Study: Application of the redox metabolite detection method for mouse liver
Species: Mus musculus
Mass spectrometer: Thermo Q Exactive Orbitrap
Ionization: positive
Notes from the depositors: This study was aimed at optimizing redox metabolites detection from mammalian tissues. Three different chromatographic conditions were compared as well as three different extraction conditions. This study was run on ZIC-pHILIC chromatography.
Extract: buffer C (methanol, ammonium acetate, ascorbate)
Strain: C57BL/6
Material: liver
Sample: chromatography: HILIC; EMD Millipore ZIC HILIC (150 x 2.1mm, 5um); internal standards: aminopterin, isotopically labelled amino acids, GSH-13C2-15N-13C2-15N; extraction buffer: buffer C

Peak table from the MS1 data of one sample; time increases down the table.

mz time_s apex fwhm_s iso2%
248.149 527 1.2e5 7 -
215.102 527 1.1e5 19 -
214.091 527 1.1e5 60 -
388.172 527 9.7e4 12 -
226.081 527 9.4e4 12 -
240.078 527 8.2e4 15 -
232.154 527 8.2e4 15 -
158.118 527 8.1e4 12 -
166.086 527 7.9e4 16 -
250.093 527 7.4e4 22 -
496.340 527 6.8e4 9 -
255.018 527 6.6e4 6 -
172.097 527 5.4e4 33 -
291.130 527 5.3e4 15 -
367.164 527 5.2e4 9 -
430.036 527 5.0e4 10 -
761.586 527 4.2e4 13 -
142.086 527 4.0e4 37 -
220.177 527 3.3e4 15 -
401.214 528 2.6e5 19 -
83.060 528 2.4e5 24 -
302.070 528 2.0e5 27 -
251.123 528 1.7e5 15 -
318.129 528 1.6e5 16 -
112.087 528 1.6e5 15 -
253.023 528 1.5e5 16 -
385.149 528 1.4e5 22 -
93.045 528 1.2e5 16 -
138.066 528 1.2e5 15 -
140.002 528 1.1e5 28 -
469.079 528 1.1e5 9 -
81.045 528 8.2e4 19 -
106.086 528 7.7e4 10 -
200.044 528 7.0e4 15 -
421.322 528 4.5e4 12 -
790.102 530 1.8e5 9 -
369.061 530 1.7e5 13 -
335.094 530 1.7e5 10 -
309.129 530 1.6e5 19 -
198.124 530 1.4e5 7 -
219.995 530 1.2e5 10 -
111.055 530 1.1e5 13 -
95.060 530 1.1e5 21 -
388.028 530 1.1e5 7 -
221.003 530 9.4e4 9 -
575.113 530 8.6e4 6 -
370.122 530 8.0e4 15 -
124.024 530 7.7e4 16 -
227.102 530 6.2e4 18 -
411.044 530 5.1e4 7 -
386.074 531 1.9e5 7 -
268.051 531 1.7e5 9 -
268.129 531 7.9e4 7 -
219.134 531 5.2e4 12 -
281.029 533 1.5e5 12 -
156.088 533 1.4e5 15 -
403.044 533 1.4e5 9 -
571.081 533 1.2e5 7 -
169.986 533 1.2e5 13 -
379.071 533 1.1e5 10 -
458.168 533 7.9e4 9 -
525.043 534 1.4e5 13 -
246.090 534 1.3e5 24 -
98.984 534 1.2e5 16 -
284.079 534 1.1e5 13 -
893.133 534 8.7e4 9 -
71.073 534 6.5e4 6 -
75.093 534 6.4e4 21 -
117.139 534 6.0e4 28 -
265.085 536 1.8e5 12 -
536.119 536 1.7e5 10 -
145.050 536 1.5e5 43 -
383.039 536 1.4e5 6 -
337.011 536 1.0e5 9 -
115.050 536 9.6e4 15 -
220.093 536 9.3e4 18 -
126.055 536 8.8e4 48 -
445.162 536 8.6e4 9 -
391.018 536 7.7e4 7 -
72.056 536 6.7e4 13 -
446.159 537 2.6e5 16 -
86.060 537 2.0e5 16 -
336.087 537 1.9e5 16 -
174.040 537 1.5e5 91 -
230.080 537 1.2e5 12 -
114.055 537 1.1e5 15 -
170.081 537 7.3e4 15 -
85.346 537 6.8e4 6 -
822.557 539 1.5e5 12 -
250.110 539 1.2e5 13 -
330.008 539 1.2e5 94 -
164.091 539 9.2e4 25 -
361.165 539 8.9e4 13 -
91.052 539 6.6e4 7 -
532.088 540 2.7e5 13 -
273.018 540 2.6e5 13 -
413.998 540 1.5e5 28 -
620.080 540 1.4e5 19 -
381.118 540 1.3e5 15 -
395.049 540 1.2e5 16 -
281.061 540 1.2e5 25 -
86.096 540 1.2e5 12 -
822.934 540 1.1e5 13 -
610.182 540 1.0e5 28 -
130.068 540 8.6e4 25 -
282.221 540 7.4e4 53 -
577.158 542 2.3e5 9 -
87.017 542 2.0e5 15 -
126.015 542 1.7e5 19 -
395.024 542 1.6e5 10 -
132.117 542 1.6e5 16 -
161.096 542 1.3e5 66 -
620.436 542 9.3e4 52 -
207.159 542 9.0e4 33 -
131.082 542 6.0e4 16 -
97.027 543 2.2e5 13 -
137.059 543 1.3e5 10 -
119.035 543 1.3e5 13 -
314.136 543 1.2e5 13 -
605.172 543 1.2e5 10 -
449.051 543 8.3e4 24 -
776.074 543 7.8e4 22 -
848.127 545 2.9e5 15 -
348.244 545 2.4e5 13 -
147.068 545 2.3e5 22 -
367.149 545 1.9e5 18 -
753.089 545 1.6e5 13 -
495.067 545 1.5e5 25 -
648.061 545 1.4e5 22 -
85.028 545 1.3e5 37 -
194.066 545 1.2e5 18 -
438.378 545 9.3e4 9 -
115.095 545 8.1e4 18 -
101.096 545 7.8e4 19 -
399.346 545 6.7e4 59 -
90.091 545 5.1e4 46 -
517.120 546 1.3e5 9 -
415.042 546 1.1e5 22 -
434.334 546 1.0e5 64 -
378.047 546 9.9e4 16 -
468.389 546 7.5e4 24 -
138.055 546 7.4e4 7 -
473.084 548 2.7e5 16 -
361.057 548 2.4e5 16 -
229.118 548 2.2e5 13 -
147.030 548 1.8e5 16 -
378.083 548 1.3e5 21 -
762.083 548 1.1e5 9 -
488.358 548 9.8e4 36 -
351.057 548 7.5e4 9 -
141.018 549 1.8e5 22 -
878.105 549 1.7e5 7 -
340.000 549 1.4e5 25 -
824.094 549 1.2e5 12 -
400.028 549 1.1e5 27 -
172.080 549 8.6e4 22 -
332.156 549 7.7e4 7 -
147.028 551 2.0e5 19 -
217.129 551 1.9e5 15 -
247.092 551 1.4e5 12 -
130.033 551 1.3e5 10 -
147.088 551 1.2e5 9 -
80.964 551 9.5e4 13 -
136.105 551 8.4e4 76 -
130.061 551 7.6e4 12 -
261.242 552 9.2e4 61 -
250.086 552 7.4e4 64 -
538.163 552 6.8e4 34 -
229.235 552 6.8e4 19 -
99.055 552 5.1e4 24 -
775.072 554 2.5e5 25 -
125.985 554 1.1e5 7 -
235.169 554 8.9e4 46 -
832.618 554 8.2e4 6 -
148.097 554 7.5e4 16 -
645.097 554 7.3e4 9 -
91.770 554 4.6e4 10 -
647.134 555 1.3e5 7 -
582.590 555 1.1e5 9 -
482.405 555 8.5e4 27 -
526.431 555 8.2e4 50 -
298.039 555 8.0e4 13 -
200.184 555 7.6e4 40 -
112.039 555 7.1e4 13 -
522.120 556 2.5e5 12 -
914.146 556 1.5e5 10 -
525.044 556 1.1e5 10 -
246.022 556 9.1e4 12 -
234.185 556 6.7e4 59 -
416.373 556 6.2e4 27 -
73.901 556 5.6e4 9 -
73.790 558 2.5e5 15 -
789.129 558 1.9e5 13 -
73.789 558 1.8e5 15 -
147.086 558 1.4e5 16 -
130.058 558 1.4e5 15 -
795.057 558 1.2e5 7 -
576.410 558 1.1e5 30 -
772.147 558 1.0e5 9 -
85.052 558 7.8e4 16 -
